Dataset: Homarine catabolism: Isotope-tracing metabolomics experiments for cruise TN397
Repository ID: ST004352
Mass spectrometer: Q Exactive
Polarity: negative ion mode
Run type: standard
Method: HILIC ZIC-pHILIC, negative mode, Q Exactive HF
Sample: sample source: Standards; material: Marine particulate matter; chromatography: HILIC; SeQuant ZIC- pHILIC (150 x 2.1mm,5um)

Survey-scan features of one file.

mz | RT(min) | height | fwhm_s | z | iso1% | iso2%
333.156 | 1.47 | 6.7e4 | 5 | - | - | -
125.071 | 1.47 | 5.8e4 | 6 | - | - | -
61.017 | 1.49 | 1.3e5 | 9 | - | - | -
239.060 | 1.49 | 8.8e4 | 15 | - | - | -
117.020 | 1.49 | 8.1e4 | 19 | - | - | -
227.105 | 1.49 | 7.2e4 | 11 | - | - | -
132.039 | 1.49 | 7.0e4 | 12 | - | - | -
139.062 | 1.49 | 6.6e4 | 7 | - | - | -
201.089 | 1.49 | 6.4e4 | 24 | - | - | -
169.051 | 1.49 | 6.3e4 | 19 | - | - | -
227.049 | 1.49 | 5.2e4 | 8 | - | - | -
229.145 | 1.50 | 5.2e4 | 7 | - | - | -
213.089 | 1.52 | 1.5e5 | 13 | - | - | -
176.082 | 1.52 | 8.8e4 | 12 | - | - | -
135.970 | 1.52 | 7.3e4 | 49 | - | - | -
176.057 | 1.52 | 4.9e4 | 11 | - | - | -
107.024 | 1.53 | 3.5e5 | 9 | - | - | -
112.051 | 1.53 | 1.3e5 | 9 | - | - | -
80.024 | 1.53 | 7.5e4 | 12 | - | - | -
93.020 | 1.53 | 7.3e4 | 5 | - | - | -
146.046 | 1.53 | 6.1e4 | 10 | - | - | -
154.061 | 1.53 | 5.8e4 | 8 | - | - | -
99.044 | 1.53 | 5.8e4 | 29 | - | - | -
119.035 | 1.53 | 5.1e4 | 17 | - | - | -
199.062 | 1.53 | 4.8e4 | 7 | - | - | -
317.125 | 1.55 | 3.0e5 | 8 | - | - | -
175.097 | 1.55 | 1.8e5 | 8 | - | - | -
171.138 | 1.55 | 1.4e5 | 16 | - | - | -
473.283 | 1.55 | 6.1e4 | 19 | - | - | -
90.970 | 1.55 | 5.8e4 | 18 | - | - | -
88.987 | 1.55 | 5.7e4 | 9 | - | - | -
206.046 | 1.56 | 4.4e4 | 8 | - | - | -
205.073 | 1.56 | 4.3e4 | 8 | - | - | -
336.328 | 1.58 | 5.4e4 | 9 | - | - | -
321.146 | 1.59 | 2.0e5 | 14 | - | - | -
146.024 | 1.59 | 4.7e4 | 23 | - | - | -
166.040 | 1.61 | 7.5e4 | 5 | - | - | -
143.071 | 1.61 | 5.7e4 | 20 | - | - | -
172.070 | 1.61 | 5.3e4 | 7 | - | - | -
149.009 | 1.62 | 8.5e4 | 9 | - | - | -
115.003 | 1.62 | 6.6e4 | 17 | - | - | -
228.070 | 1.62 | 6.5e4 | 8 | - | - | -
258.135 | 1.64 | 3.1e5 | 7 | - | - | -
121.059 | 1.64 | 6.1e4 | 22 | - | - | -
227.202 | 1.64 | 6.0e4 | 7 | - | - | -
93.028 | 1.64 | 5.7e4 | 17 | - | - | -
143.107 | 1.65 | 3.4e5 | 8 | - | - | -
178.062 | 1.65 | 5.6e4 | 6 | - | - | -
96.044 | 1.65 | 5.0e4 | 21 | - | - | -
185.046 | 1.65 | 4.4e4 | 10 | - | - | -
94.037 | 1.67 | 4.0e4 | 5 | - | - | -
303.109 | 1.68 | 2.8e5 | 6 | - | - | -
563.112 | 1.68 | 1.9e5 | 6 | - | - | -
123.067 | 1.68 | 1.4e5 | 9 | - | - | -
96.976 | 1.68 | 7.7e4 | 44 | - | - | -
85.003 | 1.68 | 6.8e4 | 24 | - | - | -
380.978 | 1.68 | 6.8e4 | 6 | - | - | -
92.026 | 1.68 | 5.6e4 | 5 | - | - | -
344.048 | 1.70 | 1.6e5 | 7 | - | - | -
85.040 | 1.70 | 8.6e4 | 35 | - | - | -
82.048 | 1.70 | 4.4e4 | 6 | - | - | -
217.108 | 1.71 | 2.2e5 | 7 | - | - | -
273.098 | 1.71 | 1.6e5 | 10 | - | - | -
114.935 | 1.71 | 1.2e5 | 13 | - | - | -
303.035 | 1.71 | 6.4e4 | 8 | - | - | -
245.103 | 1.71 | 5.9e4 | 5 | - | - | -
147.084 | 1.73 | 1.5e5 | 9 | - | - | -
293.176 | 1.73 | 5.5e4 | 9 | - | - | -
131.070 | 1.74 | 1.3e5 | 7 | - | - | -
78.918 | 1.74 | 7.0e4 | 16 | - | - | -
61.027 | 1.76 | 9.4e4 | 13 | - | - | -
189.089 | 1.76 | 4.9e4 | 15 | - | - | -
177.092 | 1.77 | 9.7e4 | 8 | - | - | -
151.039 | 1.77 | 7.4e4 | 19 | - | - | -
110.071 | 1.77 | 7.4e4 | 10 | - | - | -
159.031 | 1.77 | 7.0e4 | 20 | - | - | -
213.089 | 1.77 | 7.0e4 | 12 | - | - | -
95.975 | 1.79 | 7.1e4 | 109 | - | - | -
129.091 | 1.80 | 2.0e5 | 12 | - | - | -
76.003 | 1.80 | 1.1e5 | 29 | - | - | -
240.043 | 1.80 | 1.1e5 | 6 | - | - | -
157.086 | 1.80 | 8.3e4 | 7 | - | - | -
113.060 | 1.80 | 5.6e4 | 6 | - | - | -
283.638 | 1.80 | 4.8e4 | 13 | - | - | -
244.119 | 1.82 | 2.7e5 | 6 | - | - | -
210.059 | 1.82 | 1.6e5 | 8 | - | - | -
143.035 | 1.82 | 8.6e4 | 20 | - | - | -
61.009 | 1.82 | 6.1e4 | 12 | - | - | -
336.328 | 1.82 | 5.9e4 | 7 | - | - | -
178.073 | 1.82 | 5.6e4 | 6 | - | - | -
241.085 | 1.82 | 5.5e4 | 13 | - | - | -
135.038 | 1.82 | 4.8e4 | 5 | - | - | -
179.093 | 1.82 | 4.7e4 | 7 | - | - | -
144.056 | 1.83 | 3.5e5 | 36 | - | - | -
173.046 | 1.83 | 2.1e5 | 7 | - | - | -
174.078 | 1.83 | 1.7e5 | 36 | - | - | -
114.935 | 1.83 | 1.3e5 | 6 | - | - | -
135.030 | 1.83 | 1.2e5 | 30 | - | - | -
158.072 | 1.83 | 1.2e5 | 7 | - | - | -
108.044 | 1.83 | 1.0e5 | 10 | - | - | -
227.105 | 1.83 | 8.7e4 | 9 | - | - | -
176.057 | 1.83 | 7.6e4 | 26 | - | - | -
229.085 | 1.83 | 7.4e4 | 6 | - | - | -
221.155 | 1.83 | 5.8e4 | 22 | - | - | -
131.061 | 1.83 | 5.5e4 | 11 | - | - | -
187.081 | 1.83 | 4.9e4 | 14 | - | - | -
115.003 | 1.83 | 4.8e4 | 9 | - | - | -
226.109 | 1.83 | 4.6e4 | 6 | - | - | -
114.055 | 1.83 | 4.0e4 | 7 | - | - | -
201.113 | 1.86 | 2.2e5 | 6 | - | - | -
117.019 | 1.86 | 1.6e5 | 13 | - | - | -
169.051 | 1.86 | 8.7e4 | 37 | - | - | -
170.996 | 1.86 | 6.2e4 | 24 | - | - | -
213.113 | 1.88 | 1.6e5 | 9 | - | - | -
213.089 | 1.88 | 1.4e5 | 6 | - | - | -
156.056 | 1.88 | 1.3e5 | 45 | - | - | -
115.029 | 1.88 | 1.3e5 | 17 | - | - | -
109.051 | 1.88 | 1.2e5 | 21 | - | - | -
228.089 | 1.88 | 1.1e5 | 29 | - | - | -
155.036 | 1.88 | 1.1e5 | 24 | - | - | -
176.082 | 1.88 | 8.5e4 | 32 | - | - | -
151.051 | 1.88 | 6.7e4 | 15 | - | - | -
171.102 | 1.88 | 6.5e4 | 16 | - | - | -
193.073 | 1.88 | 5.5e4 | 18 | - | - | -
97.003 | 1.89 | 6.3e4 | 9 | - | - | -
119.048 | 1.89 | 4.4e4 | 7 | - | - | -
228.070 | 1.91 | 6.6e4 | 27 | - | - | -
93.008 | 1.94 | 4.4e5 | 24 | - | - | -
84.019 | 1.94 | 3.0e5 | 9 | - | - | -
84.027 | 1.94 | 1.7e5 | 12 | - | - | -
137.035 | 1.94 | 1.5e5 | 18 | - | - | -
138.030 | 1.94 | 1.1e5 | 15 | - | - | -
80.024 | 1.94 | 1.1e5 | 12 | - | - | -
123.019 | 1.94 | 1.0e5 | 24 | - | - | -
83.043 | 1.94 | 9.3e4 | 5 | - | - | -
191.057 | 1.94 | 9.2e4 | 14 | - | - | -
93.028 | 1.94 | 8.5e4 | 13 | - | - | -
139.062 | 1.94 | 8.1e4 | 20 | - | - | -
96.044 | 1.94 | 7.1e4 | 18 | - | - | -
85.003 | 1.94 | 6.7e4 | 5 | - | - | -
176.094 | 1.94 | 6.4e4 | 16 | - | - | -
134.054 | 1.94 | 5.8e4 | 27 | - | - | -
180.077 | 1.94 | 5.3e4 | 5 | - | - | -
127.058 | 1.96 | 4.0e5 | 6 | - | - | -
203.093 | 1.96 | 1.6e5 | 12 | - | - | -
129.055 | 1.96 | 1.5e5 | 10 | - | - | -
83.013 | 1.97 | 2.3e5 | 6 | - | - | -
103.039 | 1.97 | 8.3e4 | 12 | - | - | -
90.009 | 1.99 | 4.8e5 | 41 | - | - | -
89.013 | 1.99 | 3.6e5 | 34 | - | - | -
116.024 | 1.99 | 3.5e5 | 19 | - | - | -
146.072 | 1.99 | 3.1e5 | 45 | - | - | -
149.046 | 1.99 | 3.0e5 | 24 | - | - | -
190.073 | 1.99 | 1.8e5 | 35 | - | - | -
119.024 | 1.99 | 1.6e5 | 32 | - | - | -
213.089 | 1.99 | 1.6e5 | 24 | - | - | -
164.082 | 1.99 | 1.3e5 | 44 | - | - | -
114.935 | 1.99 | 1.3e5 | 7 | - | - | -
95.060 | 1.99 | 1.3e5 | 27 | - | - | -
191.038 | 1.99 | 1.2e5 | 5 | - | - | -
93.045 | 1.99 | 1.2e5 | 28 | - | - | -
146.046 | 1.99 | 1.1e5 | 24 | - | - | -
166.062 | 1.99 | 1.1e5 | 23 | - | - | -
239.140 | 1.99 | 8.9e4 | 43 | - | - | -
121.059 | 1.99 | 8.8e4 | 19 | - | - | -
158.035 | 1.99 | 8.0e4 | 8 | - | - | -
200.057 | 1.99 | 7.0e4 | 13 | - | - | -
238.128 | 1.99 | 6.9e4 | 16 | - | - | -
287.078 | 2.00 | 4.4e5 | 7 | - | - | -
96.056 | 2.00 | 4.1e5 | 48 | - | - | -
138.066 | 2.00 | 3.9e5 | 23 | - | - | -
65.997 | 2.00 | 3.9e5 | 10 | - | - | -
69.008 | 2.00 | 3.9e5 | 9 | - | - | -
67.029 | 2.00 | 3.7e5 | 31 | - | - | -
162.067 | 2.00 | 3.6e5 | 37 | - | - | -
108.019 | 2.00 | 3.4e5 | 14 | - | - | -
134.071 | 2.00 | 3.1e5 | 22 | - | - | -
162.078 | 2.00 | 2.3e5 | 35 | - | - | -
73.016 | 2.00 | 2.1e5 | 26 | - | - | -
76.003 | 2.00 | 1.7e5 | 8 | - | - | -
79.029 | 2.00 | 1.7e5 | 8 | - | - | -
78.918 | 2.00 | 1.5e5 | 8 | - | - | -
80.916 | 2.00 | 1.5e5 | 10 | - | - | -
94.004 | 2.00 | 1.3e5 | 15 | - | - | -
68.024 | 2.00 | 1.3e5 | 7 | - | - | -
196.063 | 2.00 | 1.2e5 | 11 | - | - | -
135.970 | 2.00 | 1.0e5 | 18 | - | - | -
187.073 | 2.00 | 9.5e4 | 20 | - | - | -
100.003 | 2.00 | 9.3e4 | 14 | - | - | -
179.057 | 2.00 | 9.0e4 | 31 | - | - | -
119.035 | 2.00 | 8.2e4 | 36 | - | - | -
116.933 | 2.00 | 7.8e4 | 33 | - | - | -
336.328 | 2.00 | 6.4e4 | 5 | - | - | -
108.056 | 2.02 | 3.1e5 | 28 | - | - | -
135.067 | 2.02 | 3.0e5 | 19 | - | - | -
173.083 | 2.02 | 2.9e5 | 36 | - | - | -
104.024 | 2.02 | 2.2e5 | 14 | - | - | -
148.062 | 2.02 | 2.0e5 | 21 | - | - | -
123.067 | 2.02 | 2.0e5 | 16 | - | - | -
135.056 | 2.02 | 1.8e5 | 29 | - | - | -
